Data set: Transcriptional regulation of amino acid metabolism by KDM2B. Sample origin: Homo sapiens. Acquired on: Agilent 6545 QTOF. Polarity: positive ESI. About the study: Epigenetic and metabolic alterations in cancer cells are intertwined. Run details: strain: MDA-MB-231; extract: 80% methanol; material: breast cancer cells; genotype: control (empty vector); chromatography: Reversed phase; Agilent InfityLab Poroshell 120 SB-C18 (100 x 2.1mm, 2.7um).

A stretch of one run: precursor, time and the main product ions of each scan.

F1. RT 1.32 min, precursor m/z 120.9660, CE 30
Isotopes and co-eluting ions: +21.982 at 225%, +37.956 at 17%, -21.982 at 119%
[102.055,27.0%] [74.061,100.0%] [57.952,10.0%] [56.051,50.1%].

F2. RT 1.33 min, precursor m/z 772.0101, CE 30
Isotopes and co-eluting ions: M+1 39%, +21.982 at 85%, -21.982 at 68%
[675.031,14.0%] [674.039,86.8%] [562.004,74.8%] [471.959,7.9%] [470.960,100.0%] [452.939,9.6%] [448.970,10.1%] [447.980,30.2%] [425.990,9.2%] [358.929,85.0%] [350.994,16.9%] [328.014,15.1%] [318.937,12.5%] [244.898,32.2%] [222.915,12.0%] [164.930,12.0%] [142.949,10.3%] [80.949,8.9%].

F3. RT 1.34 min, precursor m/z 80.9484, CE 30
[80.949,100.0%] [79.055,3.2%] [71.102,3.3%] [65.994,3.0%] [63.001,2.0%] [53.039,3.3%].

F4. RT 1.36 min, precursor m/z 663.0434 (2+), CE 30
[675.035,5.6%] [674.037,45.8%] [562.003,24.0%] [470.959,28.4%] [449.982,8.0%] [448.971,100.0%] [447.979,4.6%] [369.010,7.0%] [358.928,21.6%] [350.994,19.6%] [346.902,4.3%] [336.948,8.6%] [328.020,5.2%] [318.938,5.0%] [244.897,8.0%] [222.914,13.8%] [142.948,7.8%] [138.056,4.6%].

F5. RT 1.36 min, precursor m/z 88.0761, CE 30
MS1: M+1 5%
[88.076,100.0%] [72.999,3.0%] [72.045,0.8%] [70.066,29.4%] [69.071,1.4%] [68.050,0.7%] [60.045,0.7%] [59.050,0.8%] [58.066,1.0%] [56.051,1.1%].

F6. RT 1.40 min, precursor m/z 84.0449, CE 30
[84.045,100.0%] [67.055,0.6%] [57.034,1.2%] [56.051,21.1%] [55.055,1.2%].

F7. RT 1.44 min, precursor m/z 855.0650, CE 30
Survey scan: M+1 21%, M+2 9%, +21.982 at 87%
[429.042,2.1%] [428.041,22.7%] [349.075,2.0%] [348.069,23.1%] [200.933,2.2%] [137.067,2.5%] [136.062,100.0%] [97.029,2.1%].

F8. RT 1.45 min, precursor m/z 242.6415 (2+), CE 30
[369.253,45.6%] [351.238,34.4%] [334.214,25.9%] [306.215,36.8%] [242.642,100.0%] [240.169,37.3%] [234.128,19.5%] [233.637,14.8%] [197.646,24.0%] [196.108,10.5%] [185.631,12.9%] [185.128,69.1%] [176.122,15.3%] [153.612,50.7%] [134.045,54.5%] [116.034,16.5%] [88.040,91.5%] [84.081,26.1%].

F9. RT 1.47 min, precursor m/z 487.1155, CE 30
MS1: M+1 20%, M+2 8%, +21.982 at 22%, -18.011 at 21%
[340.062,9.0%] [336.949,10.0%] [318.933,7.9%] [308.089,33.5%] [291.061,3.6%] [238.970,3.8%] [233.059,46.2%] [222.915,89.6%] [204.903,3.6%] [189.033,18.0%] [179.049,60.5%] [174.039,4.4%] [162.022,16.8%] [152.037,100.0%] [142.949,4.4%] [124.937,4.4%] [112.051,9.2%] [76.022,8.8%].

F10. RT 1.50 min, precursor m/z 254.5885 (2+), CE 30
[344.094,6.2%] [308.093,19.1%] [298.086,6.2%] [233.059,21.5%] [232.076,12.7%] [179.049,37.6%] [173.091,13.5%] [162.021,20.8%] [161.096,12.1%] [157.070,7.4%] [156.066,100.0%] [130.050,48.5%] [128.071,7.1%] [110.061,20.2%] [84.045,67.6%] [80.949,12.0%] [76.022,16.3%] [69.576,7.5%].

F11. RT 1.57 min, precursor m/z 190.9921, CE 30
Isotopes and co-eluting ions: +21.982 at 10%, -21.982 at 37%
[190.993,100.0%] [177.957,12.6%] [163.978,5.4%] [147.003,6.6%] [146.027,91.1%] [144.987,5.5%] [135.083,14.3%] [131.054,16.9%] [130.049,10.4%] [127.095,18.9%] [105.001,8.2%] [100.022,7.6%] [95.017,6.6%] [93.037,20.1%] [88.022,33.1%] [62.983,42.2%] [59.050,8.3%] [57.071,22.6%].

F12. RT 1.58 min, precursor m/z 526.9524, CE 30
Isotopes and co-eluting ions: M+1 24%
[498.951,2.1%] [414.016,2.9%] [412.923,4.0%] [395.919,6.8%] [392.033,6.3%] [384.925,8.7%] [382.975,2.4%] [374.023,4.2%] [367.924,11.9%] [366.915,3.6%] [364.957,3.3%] [357.918,2.9%] [348.075,2.4%] [306.908,2.0%] [302.878,5.6%] [136.062,100.0%] [124.937,2.1%] [97.029,4.3%].

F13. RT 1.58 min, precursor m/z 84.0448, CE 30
[84.045,100.0%] [57.034,0.8%] [56.051,20.4%] [55.055,1.9%].

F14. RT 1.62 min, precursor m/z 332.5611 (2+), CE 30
[428.034,6.5%] [348.070,10.9%] [232.084,4.8%] [203.026,3.3%] [137.067,3.4%] [136.062,78.8%] [124.059,5.7%] [123.056,100.0%] [97.029,14.3%].

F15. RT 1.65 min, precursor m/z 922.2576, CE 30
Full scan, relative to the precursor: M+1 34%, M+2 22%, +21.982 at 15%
[309.097,6.7%] [308.089,100.0%] [291.066,2.9%] [245.058,2.4%] [233.059,21.6%] [180.052,2.0%] [179.049,82.1%] [162.022,15.4%] [130.051,2.7%] [76.022,7.9%].

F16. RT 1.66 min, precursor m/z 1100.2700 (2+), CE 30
[665.128,5.9%] [664.120,26.7%] [543.072,9.3%] [542.065,55.5%] [525.059,13.0%] [524.057,87.5%] [444.092,3.9%] [429.042,7.0%] [428.040,64.6%] [348.069,3.8%] [310.088,3.9%] [309.091,12.1%] [308.089,100.0%] [233.059,22.9%] [232.083,19.8%] [180.052,4.0%] [179.049,73.9%] [162.022,26.1%].

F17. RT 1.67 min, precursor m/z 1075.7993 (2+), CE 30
[309.092,9.9%] [308.094,100.0%] [233.059,10.4%] [179.049,37.8%] [162.022,11.2%].

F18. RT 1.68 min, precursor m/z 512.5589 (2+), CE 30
[499.967,8.1%] [482.961,11.1%] [481.958,100.0%] [480.954,14.2%] [479.966,10.7%] [401.988,12.5%] [348.075,8.1%] [308.089,23.2%] [250.094,14.0%] [233.059,11.7%] [179.049,52.7%] [162.022,25.3%] [136.062,35.8%] [123.056,79.3%] [97.731,9.9%] [97.029,66.1%] [76.022,21.1%] [72.156,7.9%].

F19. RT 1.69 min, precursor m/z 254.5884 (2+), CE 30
[344.093,6.4%] [308.089,16.3%] [233.059,21.2%] [232.073,12.7%] [200.563,6.0%] [189.033,5.8%] [179.049,38.4%] [173.092,19.5%] [171.560,6.4%] [162.022,17.9%] [161.096,7.1%] [157.068,5.9%] [156.065,100.0%] [130.051,51.5%] [110.061,23.2%] [85.029,4.8%] [84.045,52.7%] [76.022,15.7%].

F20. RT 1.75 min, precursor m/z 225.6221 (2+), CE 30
[319.196,22.7%] [218.150,31.8%] [176.981,9.7%] [173.092,13.8%] [160.079,14.1%] [151.098,7.4%] [147.112,66.6%] [145.098,16.8%] [130.086,32.6%] [129.102,36.5%] [104.053,100.0%] [102.056,7.9%] [84.082,30.2%] [74.061,16.9%] [72.082,35.2%] [71.466,6.4%] [61.012,22.7%] [56.051,66.9%].

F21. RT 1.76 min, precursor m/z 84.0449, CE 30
[84.045,100.0%] [57.034,0.9%] [56.051,19.9%] [55.055,1.0%] [53.003,0.5%].

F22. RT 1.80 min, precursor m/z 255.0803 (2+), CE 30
[308.089,19.8%] [291.067,10.4%] [245.058,8.3%] [233.059,27.5%] [223.566,11.4%] [200.563,35.7%] [179.049,57.1%] [177.559,12.7%] [174.076,67.3%] [162.022,37.1%] [161.097,12.2%] [156.067,95.3%] [130.051,27.3%] [128.071,23.6%] [110.061,21.7%] [85.029,13.8%] [84.045,100.0%] [76.022,29.4%].

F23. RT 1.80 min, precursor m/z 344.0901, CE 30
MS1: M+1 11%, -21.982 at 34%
[344.094,100.0%] [327.081,1.5%] [326.079,19.3%] [298.086,1.4%] [280.075,0.8%] [270.065,0.6%] [269.057,9.4%] [225.071,1.5%] [197.039,1.1%] [156.067,0.7%].

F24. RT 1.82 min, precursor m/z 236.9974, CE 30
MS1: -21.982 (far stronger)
[236.999,18.5%] [218.987,3.8%] [174.999,2.8%] [174.022,2.8%] [156.988,3.8%] [147.003,10.5%] [133.991,2.1%] [132.987,100.0%] [131.008,6.0%] [103.013,16.3%] [62.983,7.0%].

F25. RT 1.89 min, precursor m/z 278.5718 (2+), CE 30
[464.882,8.2%] [298.052,26.9%] [251.072,20.3%] [247.057,6.3%] [235.022,12.2%] [231.044,17.1%] [223.076,18.2%] [181.098,17.8%] [179.049,6.5%] [177.033,21.3%] [149.023,57.0%] [130.051,72.4%] [122.028,7.1%] [102.055,7.5%] [85.029,6.5%] [84.045,100.0%] [76.040,10.1%] [72.941,7.3%].

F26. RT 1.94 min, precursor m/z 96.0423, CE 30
[96.045,100.0%] [69.046,5.9%] [68.050,13.1%] [67.055,19.7%].

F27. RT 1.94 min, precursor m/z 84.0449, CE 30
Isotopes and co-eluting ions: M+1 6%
[84.045,100.0%] [56.051,34.4%].

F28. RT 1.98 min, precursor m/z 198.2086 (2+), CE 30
[282.288,14.4%] [257.278,9.6%] [256.275,72.5%] [198.208,19.6%] [143.155,5.7%] [141.147,8.2%] [140.144,100.0%] [121.101,4.3%] [111.118,6.0%] [100.076,11.4%] [97.729,5.8%] [83.086,4.0%] [74.097,34.8%] [72.045,4.3%] [70.228,12.7%] [69.071,3.6%] [59.069,4.8%] [58.066,93.2%].

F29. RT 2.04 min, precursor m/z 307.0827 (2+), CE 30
[355.072,14.2%] [257.079,10.4%] [243.044,11.6%] [235.022,19.7%] [233.059,6.2%] [231.044,37.6%] [211.020,8.3%] [209.005,7.7%] [199.071,5.9%] [179.049,25.8%] [177.033,30.8%] [162.022,10.3%] [142.050,5.2%] [140.016,6.5%] [131.045,6.8%] [130.051,100.0%] [84.045,95.7%] [76.040,25.9%].

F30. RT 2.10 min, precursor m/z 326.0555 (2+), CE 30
[378.013,24.8%] [362.032,10.6%] [344.021,29.0%] [312.050,14.9%] [294.541,14.9%] [261.538,14.9%] [257.078,33.9%] [239.022,16.7%] [233.026,12.4%] [211.072,12.9%] [181.061,16.9%] [177.033,7.9%] [174.993,29.0%] [130.051,28.7%] [98.984,100.0%] [97.729,19.5%] [84.045,34.0%] [76.040,12.1%].

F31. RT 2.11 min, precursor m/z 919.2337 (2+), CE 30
[613.165,28.2%] [595.154,11.1%] [538.133,16.2%] [485.123,6.2%] [484.120,40.5%] [466.102,5.0%] [409.082,20.1%] [357.072,4.5%] [356.076,13.1%] [355.077,100.0%] [288.067,8.2%] [235.019,13.6%] [231.045,37.3%] [211.020,7.9%] [209.005,9.1%] [199.071,6.9%] [179.047,5.5%] [177.033,16.2%].

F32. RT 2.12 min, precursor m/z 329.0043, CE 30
[201.030,3.2%] [176.990,3.6%] [174.993,8.1%] [136.062,3.9%] [98.984,100.0%].

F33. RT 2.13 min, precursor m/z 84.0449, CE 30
[84.045,100.0%] [56.051,22.5%] [55.055,1.2%].

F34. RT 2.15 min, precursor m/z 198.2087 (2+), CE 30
[282.289,15.8%] [257.278,11.2%] [256.275,75.0%] [198.208,20.0%] [163.148,5.3%] [152.034,16.1%] [143.155,5.9%] [141.147,7.6%] [140.144,100.0%] [121.101,5.6%] [100.076,15.0%] [95.086,5.3%] [81.071,6.5%] [74.097,41.4%] [71.761,6.6%] [69.071,5.9%] [58.066,94.6%] [57.071,5.7%].

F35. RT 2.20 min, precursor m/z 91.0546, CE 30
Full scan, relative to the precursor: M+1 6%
[91.055,100.0%] [73.085,1.6%] [72.938,1.6%] [72.082,18.6%] [69.906,6.0%] [65.039,12.6%] [55.935,0.9%].

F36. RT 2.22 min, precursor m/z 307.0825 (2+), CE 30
[355.076,12.5%] [257.079,9.3%] [243.044,7.9%] [235.022,16.6%] [233.059,15.2%] [231.044,29.9%] [211.020,5.4%] [209.005,5.6%] [179.049,52.4%] [177.032,25.0%] [162.021,35.4%] [149.065,11.3%] [148.061,16.0%] [131.054,11.1%] [130.051,100.0%] [102.056,7.9%] [84.045,82.7%] [76.022,27.7%].

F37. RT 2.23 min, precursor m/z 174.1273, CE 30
[174.129,72.2%] [160.014,4.4%] [159.013,14.4%] [156.139,3.0%] [141.959,7.6%] [138.019,5.0%] [132.082,3.0%] [131.975,2.7%] [130.033,89.0%] [129.102,36.2%] [116.967,3.1%] [113.964,14.8%] [103.123,3.7%] [98.984,3.0%] [90.948,3.2%] [88.022,100.0%] [72.938,7.4%] [58.066,2.3%].

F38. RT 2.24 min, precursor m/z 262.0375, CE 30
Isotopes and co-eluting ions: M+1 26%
[262.040,3.6%] [245.011,2.2%] [230.022,3.2%] [217.036,3.2%] [216.033,100.0%] [203.002,2.5%] [199.005,2.4%] [182.080,2.6%] [165.054,11.0%] [147.045,3.2%] [136.076,49.8%] [123.044,2.6%].

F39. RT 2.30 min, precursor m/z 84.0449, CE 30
[84.045,100.0%] [56.051,19.1%] [55.055,1.1%].

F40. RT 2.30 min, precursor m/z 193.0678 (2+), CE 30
[285.085,2.7%] [284.083,18.9%] [236.078,3.9%] [176.038,13.1%] [170.567,14.8%] [170.065,79.0%] [161.027,2.6%] [146.027,2.3%] [137.067,4.3%] [136.062,100.0%] [134.027,2.6%] [130.050,6.0%] [115.021,2.1%] [97.029,3.0%] [90.038,3.0%] [88.022,18.6%] [61.011,3.5%] [56.051,46.5%].

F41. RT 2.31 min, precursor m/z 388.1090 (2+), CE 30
[434.126,11.6%] [386.102,19.6%] [355.077,23.6%] [243.044,23.6%] [235.022,12.1%] [231.044,31.9%] [208.060,21.4%] [177.032,41.1%] [137.067,13.3%] [136.062,79.3%] [135.031,11.5%] [134.028,24.4%] [130.051,100.0%] [127.039,21.0%] [84.045,48.1%] [76.040,25.7%] [74.007,28.6%] [69.034,14.3%].

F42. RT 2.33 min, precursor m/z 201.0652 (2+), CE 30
[310.099,3.5%] [300.078,9.0%] [192.552,10.2%] [177.957,2.1%] [164.057,3.8%] [137.066,3.2%] [136.062,100.0%] [114.055,5.9%] [102.055,8.5%] [97.732,3.4%] [84.045,2.3%] [74.024,27.6%] [70.000,6.3%] [56.051,29.0%].

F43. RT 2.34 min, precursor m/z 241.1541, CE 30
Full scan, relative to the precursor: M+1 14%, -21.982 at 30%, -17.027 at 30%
[241.154,100.0%] [183.086,1.3%] [101.060,1.3%] [85.065,1.7%] [84.045,2.2%] [83.087,1.7%] [81.071,1.5%] [70.968,3.6%] [57.071,1.9%].

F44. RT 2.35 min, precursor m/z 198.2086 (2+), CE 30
[282.289,12.7%] [257.278,10.7%] [256.275,77.5%] [198.208,26.8%] [163.148,6.4%] [153.067,7.7%] [143.155,10.5%] [141.147,11.1%] [140.144,100.0%] [111.116,6.5%] [100.113,20.4%] [95.086,7.1%] [83.086,8.2%] [81.071,6.1%] [74.097,41.4%] [72.045,6.3%] [69.071,5.5%] [58.066,98.7%].

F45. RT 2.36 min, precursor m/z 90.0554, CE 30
[73.053,5.5%] [72.938,9.1%] [72.082,100.0%] [71.069,12.8%] [70.066,10.6%] [60.045,5.5%] [55.890,3.2%].

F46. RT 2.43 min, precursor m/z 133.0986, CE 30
[97.732,7.2%] [87.100,20.4%] [86.097,100.0%] [71.572,6.6%] [69.071,5.2%] [63.680,4.1%].

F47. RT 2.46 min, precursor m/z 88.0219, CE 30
[72.999,7.0%] [70.074,100.0%] [69.071,9.9%] [68.059,3.5%] [63.078,2.1%] [62.052,2.2%] [59.070,4.7%] [58.062,13.7%] [57.058,6.6%] [56.050,3.2%].

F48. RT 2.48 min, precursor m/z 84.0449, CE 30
[84.045,100.0%] [71.953,0.5%] [57.034,0.5%] [56.051,19.6%] [55.055,0.9%].

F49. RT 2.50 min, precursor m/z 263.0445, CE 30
[176.038,3.6%] [173.948,9.3%] [158.027,6.3%] [132.102,83.1%] [86.097,100.0%] [69.071,2.0%].

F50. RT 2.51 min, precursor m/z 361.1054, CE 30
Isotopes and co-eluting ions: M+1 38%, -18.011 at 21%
[316.105,8.9%] [315.100,100.0%] [298.072,3.1%] [285.318,2.2%] [244.063,9.4%] [232.027,2.3%] [226.112,2.4%] [209.100,2.4%] [208.097,46.8%] [197.060,4.0%] [165.055,9.1%] [162.092,31.0%] [156.067,5.4%] [136.076,3.8%] [135.068,6.9%] [132.103,2.8%] [86.097,4.5%] [71.998,2.6%].

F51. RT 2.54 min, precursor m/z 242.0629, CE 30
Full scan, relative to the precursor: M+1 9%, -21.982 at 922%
[242.062,100.0%] [192.808,6.3%] [183.911,6.5%] [124.038,13.2%] [121.101,6.5%] [109.102,7.9%] [105.034,6.0%] [97.912,5.7%] [97.029,6.5%] [95.086,9.2%] [83.086,8.6%] [78.945,6.7%] [62.061,8.4%] [57.019,5.8%].

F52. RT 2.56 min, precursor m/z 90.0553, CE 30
[74.995,4.1%] [73.053,2.8%] [72.938,8.4%] [72.082,100.0%] [71.069,16.7%] [70.968,8.7%] [70.066,5.6%] [60.046,6.4%] [58.001,2.8%].

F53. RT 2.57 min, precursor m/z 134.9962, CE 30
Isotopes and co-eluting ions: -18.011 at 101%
[107.050,100.0%] [95.049,35.7%] [90.948,14.5%] [84.960,52.4%] [70.949,16.4%] [61.000,14.7%].

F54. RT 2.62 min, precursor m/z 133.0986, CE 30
[131.342,12.1%] [97.732,17.1%] [87.100,41.8%] [86.097,100.0%] [82.660,10.5%] [71.569,25.5%] [60.882,11.6%] [52.056,10.1%].

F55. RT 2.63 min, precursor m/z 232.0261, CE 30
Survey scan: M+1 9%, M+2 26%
[232.026,4.8%] [204.032,4.4%] [188.038,7.9%] [186.023,2.0%] [174.129,2.6%] [145.953,2.0%] [120.066,4.5%] [101.964,2.9%] [87.100,2.0%] [86.097,100.0%].

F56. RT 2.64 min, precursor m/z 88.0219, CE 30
[72.999,8.7%] [70.066,100.0%] [69.071,5.9%] [60.045,3.5%] [58.066,2.3%] [56.050,4.4%].

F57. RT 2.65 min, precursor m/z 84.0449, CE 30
[84.045,100.0%] [57.034,0.5%] [56.051,18.9%] [55.055,0.8%].

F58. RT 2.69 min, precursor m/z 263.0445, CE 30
[191.023,2.4%] [187.965,3.1%] [176.038,10.4%] [174.956,2.4%] [173.014,3.5%] [160.941,3.1%] [158.026,16.5%] [157.020,2.2%] [132.102,83.6%] [107.951,3.0%] [101.964,3.8%] [99.949,2.8%] [90.948,5.0%] [89.941,4.7%] [86.097,100.0%] [72.938,5.1%] [71.930,5.2%] [55.935,4.9%].

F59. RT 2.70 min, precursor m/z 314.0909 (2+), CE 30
[569.454,2.7%] [379.839,2.8%] [314.088,13.6%] [296.081,9.7%] [279.171,2.7%] [231.044,3.0%] [184.060,2.6%] [164.057,4.5%] [156.067,11.2%] [149.023,4.7%] [143.017,4.2%] [137.066,3.9%] [136.062,100.0%] [130.051,11.9%] [97.029,35.1%] [91.055,8.3%] [84.045,11.4%] [71.086,4.0%].

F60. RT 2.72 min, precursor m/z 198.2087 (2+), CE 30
[282.289,11.2%] [257.278,10.2%] [256.275,70.1%] [180.078,28.8%] [163.148,8.7%] [141.147,6.1%] [140.144,100.0%] [138.066,33.5%] [121.102,6.6%] [111.118,6.1%] [100.076,16.3%] [97.731,11.1%] [95.086,6.6%] [83.086,8.8%] [74.097,61.9%] [72.045,7.8%] [70.370,19.0%] [58.066,89.9%].

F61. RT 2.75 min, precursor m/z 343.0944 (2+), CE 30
[380.113,28.5%] [355.077,17.4%] [308.089,16.7%] [257.079,16.2%] [243.044,28.0%] [235.022,13.9%] [231.044,12.7%] [179.049,18.8%] [177.032,38.9%] [156.067,43.0%] [136.062,31.7%] [130.051,100.0%] [97.734,13.8%] [92.034,10.0%] [90.038,14.8%] [84.045,78.1%] [76.040,31.4%] [70.503,20.2%].

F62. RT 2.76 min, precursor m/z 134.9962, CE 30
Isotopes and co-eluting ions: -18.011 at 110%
[130.969,27.5%] [107.050,100.0%] [102.926,26.1%] [91.055,41.9%] [84.961,56.5%].

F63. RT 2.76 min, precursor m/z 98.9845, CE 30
[98.984,100.0%] [83.014,1.9%] [82.030,1.2%] [81.071,2.5%] [72.938,1.1%] [72.045,1.3%] [71.050,4.3%] [70.066,2.2%] [55.055,1.9%].

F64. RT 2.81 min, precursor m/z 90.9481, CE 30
[73.085,6.8%] [72.938,9.2%] [72.082,100.0%] [70.066,7.0%] [60.046,5.4%].

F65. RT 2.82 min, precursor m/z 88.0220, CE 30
[72.999,6.9%] [70.066,100.0%] [69.071,4.3%] [56.051,3.3%].

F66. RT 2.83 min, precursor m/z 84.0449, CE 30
[84.045,100.0%] [56.051,19.0%] [55.055,1.2%].

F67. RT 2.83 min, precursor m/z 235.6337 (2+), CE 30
[241.136,6.5%] [240.134,36.0%] [235.632,6.8%] [227.102,6.3%] [224.971,6.2%] [222.125,5.5%] [219.045,4.5%] [206.960,7.2%] [190.122,4.5%] [179.106,12.4%] [132.027,4.7%] [129.102,33.4%] [116.071,12.3%] [101.060,6.0%] [95.729,4.6%] [71.468,9.9%] [70.066,100.0%] [57.071,5.0%].

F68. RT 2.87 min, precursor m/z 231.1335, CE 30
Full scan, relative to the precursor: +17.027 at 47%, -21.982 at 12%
[216.939,45.0%] [214.091,60.9%] [210.252,27.2%] [198.928,26.8%] [197.081,27.3%] [188.925,69.1%] [186.076,36.2%] [174.129,51.0%] [158.027,97.6%] [144.998,34.9%] [141.001,100.0%] [95.086,27.0%] [91.947,27.6%].

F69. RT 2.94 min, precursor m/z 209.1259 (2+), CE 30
[305.166,9.9%] [304.162,60.3%] [287.137,11.2%] [253.168,10.1%] [245.113,5.4%] [194.944,5.5%] [175.120,8.3%] [163.940,5.0%] [162.969,5.0%] [149.961,13.6%] [130.051,6.8%] [112.087,5.1%] [102.055,8.3%] [86.097,100.0%] [84.045,5.5%] [70.066,10.2%] [69.071,10.4%] [60.057,5.0%].

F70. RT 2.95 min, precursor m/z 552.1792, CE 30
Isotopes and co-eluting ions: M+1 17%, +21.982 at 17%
[153.061,2.0%] [152.057,100.0%] [137.046,2.4%].

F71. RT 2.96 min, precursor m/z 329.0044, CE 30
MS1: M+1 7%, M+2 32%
[176.990,4.8%] [174.993,10.1%] [156.067,5.6%] [152.056,11.1%] [137.046,13.5%] [116.996,2.0%] [98.984,100.0%].

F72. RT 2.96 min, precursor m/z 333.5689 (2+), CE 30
[400.023,3.8%] [348.069,8.6%] [338.067,7.4%] [330.058,5.0%] [321.056,3.7%] [320.054,25.2%] [303.048,4.7%] [302.040,32.6%] [301.057,5.7%] [232.084,10.1%] [221.092,4.2%] [216.026,6.4%] [203.082,4.1%] [137.066,4.3%] [136.062,100.0%] [125.071,8.4%] [97.029,14.6%] [70.024,4.1%].

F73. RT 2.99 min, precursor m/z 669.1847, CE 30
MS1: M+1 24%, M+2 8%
[516.059,7.0%] [344.089,20.0%] [334.104,44.0%] [291.062,9.4%] [287.073,16.6%] [259.076,19.3%] [245.058,6.2%] [233.059,39.0%] [232.077,9.7%] [231.081,9.2%] [205.064,12.2%] [179.049,66.7%] [170.027,6.5%] [162.021,21.2%] [157.068,5.8%] [156.065,100.0%] [84.045,9.4%] [76.022,8.8%].

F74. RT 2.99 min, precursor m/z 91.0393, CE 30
[78.940,4.4%] [74.061,5.2%] [73.085,7.7%] [72.938,22.2%] [72.082,100.0%] [70.066,6.0%] [65.039,7.0%] [60.046,8.1%] [55.935,8.1%].
